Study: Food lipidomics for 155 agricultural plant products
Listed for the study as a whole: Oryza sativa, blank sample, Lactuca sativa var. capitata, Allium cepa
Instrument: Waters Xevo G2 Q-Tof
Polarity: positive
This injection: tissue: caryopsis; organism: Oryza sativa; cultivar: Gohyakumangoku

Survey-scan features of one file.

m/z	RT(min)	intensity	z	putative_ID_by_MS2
1196.883	5.16	2.0e3	1
1170.879	5.21	2.2e3	-
663.453	5.23	2.0e4	-	C42H64O4P+
680.480	5.23	1.9e4	1	C42H67NO4P+
579.440	5.23	5.2e3	-
722.514	5.23	2.6e3	-
313.271	5.23	2.4e3	-
610.540	5.26	2.2e5	1	DG 34:2, C37H68O5 [M+NH4]+
615.495	5.26	2.1e4	1	C37H68NaO5+
397.383	5.26	1.2e4	1
631.467	5.26	8.5e3	1
651.571	5.26	5.9e3	1
624.555	5.26	3.7e3	1
195.064	5.26	2.6e3	-
591.443	5.26	2.5e3	-
575.505	5.30	9.3e3	1
636.556	5.33	4.0e5	1	DG 36:3, C39H70O5 [M+NH4]+
565.566	5.33	1.7e4	1
677.580	5.33	1.1e4	1
619.529	5.33	6.2e3	-
650.575	5.33	4.4e3	-
423.398	5.37	2.2e4	1
641.511	5.37	1.8e4	1	C39H70NaO5+
657.485	5.37	9.7e3	1
664.582	5.37	3.7e3	1
228.196	5.37	2.0e3	-
676.552	5.39	3.4e3	-
637.478	5.39	1.9e3	-
601.518	5.41	1.3e4	1
593.453	5.43	3.0e3	1
844.685	5.46	7.1e3	1
816.644	5.46	2.2e3	1
866.678	5.48	2.3e3	-
586.539	5.50	9.8e3	1
591.496	5.50	3.2e3	-
788.637	5.52	3.2e3	-
392.288	5.53	2.8e3	-
170.129	5.53	2.6e3	-
228.195	5.55	2.1e3	-
551.504	5.56	3.7e3	1
551.497	5.57	4.2e3	-
626.572	5.57	3.4e3	-
190.957	5.57	2.4e3	-
656.615	5.57	2.0e3	-
612.556	5.59	1.7e5	1	DG 34:1, C37H70O5 [M+NH4]+
617.511	5.59	1.8e4	1
595.529	5.59	6.2e3	1
633.486	5.60	7.9e3	1
653.582	5.62	4.6e3	1
826.679	5.64	2.7e3	-
653.565	5.64	2.1e3	-
577.519	5.66	1.4e4	1
638.572	5.68	3.1e5	1	DG 36:2, C39H72O5 [M+NH4]+
339.288	5.68	5.9e3	-
621.545	5.68	5.9e3	1
680.605	5.68	4.9e3	1
643.527	5.70	1.9e4	1	C39H72NaO5+
659.503	5.70	9.0e3	1
666.602	5.70	4.0e3	1
754.656	5.70	2.2e3	1
652.589	5.72	4.9e3	-
708.609	5.72	2.7e3	1
603.536	5.76	1.5e4	1
678.568	5.76	5.5e3	-
645.540	5.76	1.8e3	-
764.640	5.78	2.6e3	1
664.587	5.82	7.4e3	1
593.596	5.83	3.2e3	1
640.629	5.83	2.3e3	-
227.129	5.83	2.1e3	-
791.660	5.84	2.7e3	-
790.655	5.86	5.2e3	-
228.198	5.87	2.7e3	-
169.087	5.88	2.4e3	-
279.160	5.88	2.7e3	-
682.633	5.89	3.7e3	-
427.382	5.89	2.2e3	-
928.759	5.91	3.4e3	1
805.675	5.92	4.1e3	1
419.315	5.94	4.6e3	-
809.625	5.94	3.9e3	-
804.669	5.95	8.2e3	-
228.197	5.95	2.2e3	-
872.715	5.95	2.0e3	1
251.188	6.00	1.9e3	-
842.686	6.01	3.3e3	1
654.564	6.01	2.4e3	-
847.643	6.02	1.9e3	-
855.685	6.04	2.1e3	-
149.932	6.05	2.2e3	-
614.571	6.06	2.0e3	-
830.674	6.07	2.4e3	-
227.128	6.07	2.1e3	-
517.296	6.09	2.0e4	1
640.587	6.09	1.8e4	1	DG 36:1, C39H74O5 [M+NH4]+
684.650	6.09	1.6e4	1
706.634	6.09	2.7e3	-
646.541	6.09	1.8e3	-
766.657	6.11	3.3e3	1
680.577	6.13	3.1e3	-
680.587	6.15	3.5e3	-
645.546	6.15	2.1e3	-
666.605	6.16	8.2e3	1
904.762	6.16	3.4e3	1
861.657	6.17	4.5e3	1
856.701	6.18	1.4e4	1	C53H94NO7+
792.669	6.18	4.5e3	1
392.291	6.22	2.9e3	-
930.774	6.24	4.7e3	1
818.686	6.25	1.6e4	1	C50H92NO7+
823.642	6.25	6.6e3	1
835.638	6.27	3.8e3	1
831.664	6.27	3.2e3	-
830.685	6.28	1.1e4	1	C51H92NO7+
690.641	6.33	3.5e3	1
668.654	6.34	2.4e4	1	C42H86NO4+
844.697	6.34	2.3e3	1
698.667	6.35	4.9e3	1
699.669	6.35	1.9e3	1
856.703	6.36	2.4e3	-
910.758	6.40	3.0e3	1
480.511	6.40	2.1e3	1
832.704	6.41	5.8e4	1	Sitoindoside I, C51H90O7 [M+NH4]+
837.660	6.41	1.2e4	1
853.638	6.41	2.6e3	1
397.384	6.41	2.1e3	-
835.695	6.41	2.0e3	-
910.747	6.42	2.7e3	1
872.719	6.44	1.9e3	-
427.382	6.47	2.0e3	-
858.743	6.48	3.3e3	-
860.733	6.48	2.9e3	1
912.765	6.48	2.2e3	-
906.777	6.49	2.7e3	-
858.720	6.50	1.1e4	1	C53H96NO7+
863.677	6.52	4.5e3	1
228.195	6.52	2.5e3	-
149.024	6.53	2.7e3	-
932.793	6.54	2.5e3	-
933.797	6.57	1.9e3	-
886.749	6.58	2.2e3	-
682.671	6.59	3.8e3	-
712.684	6.60	3.8e3	1
668.622	6.60	3.7e3	-
427.378	6.61	2.2e3	-
170.128	6.62	2.7e3	-
917.727	6.64	3.5e3	1
912.766	6.66	2.7e4	1	C57H102NO7+
1024.808	6.66	3.3e3	1
251.186	6.66	2.4e3	-
953.801	6.66	2.2e3	1
933.692	6.66	2.1e3	-
654.616	6.69	4.9e3	1
886.741	6.69	2.4e3	-
888.763	6.73	2.8e3	1
915.793	6.78	3.5e3	-
392.287	6.78	3.1e3	-
279.159	6.78	2.5e3	-
862.749	6.79	2.0e3	-
147.931	6.80	2.3e3	-
228.196	6.80	2.3e3	-
694.633	6.81	2.0e3	1
696.686	6.84	1.2e4	1
718.664	6.84	2.5e3	-
930.786	6.87	3.1e3	-
853.724	6.88	2.1e3	1
930.759	6.88	2.0e3	-
888.764	6.89	3.0e4	1	C55H102NO7+
910.748	6.89	6.5e3	1
930.798	6.90	3.0e3	-
929.792	6.90	2.6e3	-
893.720	6.92	4.7e3	1
919.736	6.95	4.7e3	1
912.754	6.95	2.1e3	1
914.780	6.96	3.2e4	1	C57H104NO7+
935.709	6.96	2.2e3	1
955.806	6.96	2.2e3	1
879.744	6.96	2.1e3	1
170.129	6.99	3.1e3	-
886.742	7.02	3.5e3	-
227.129	7.02	1.8e3	1
886.754	7.04	2.7e3	-
427.377	7.04	1.9e3	1
912.766	7.07	2.1e3	-
912.754	7.07	2.1e3	-
869.729	7.11	2.3e3	-
864.764	7.12	1.1e4	1	C53H102NO7+
869.721	7.12	1.9e3	1
886.748	7.15	6.4e3	1
812.655	7.16	6.6e3	1
932.804	7.17	2.5e3	1
890.780	7.19	2.3e4	1	C55H104NO7+
953.793	7.19	2.6e3	-
682.647	7.19	2.0e3	1
917.712	7.19	1.8e3	-
912.764	7.20	3.2e4	1	C55H103NNaO7+
895.736	7.20	3.3e3	1
656.629	7.23	2.9e3	1
863.754	7.25	2.3e3	-
916.792	7.26	2.3e4	1	C57H106NO7+
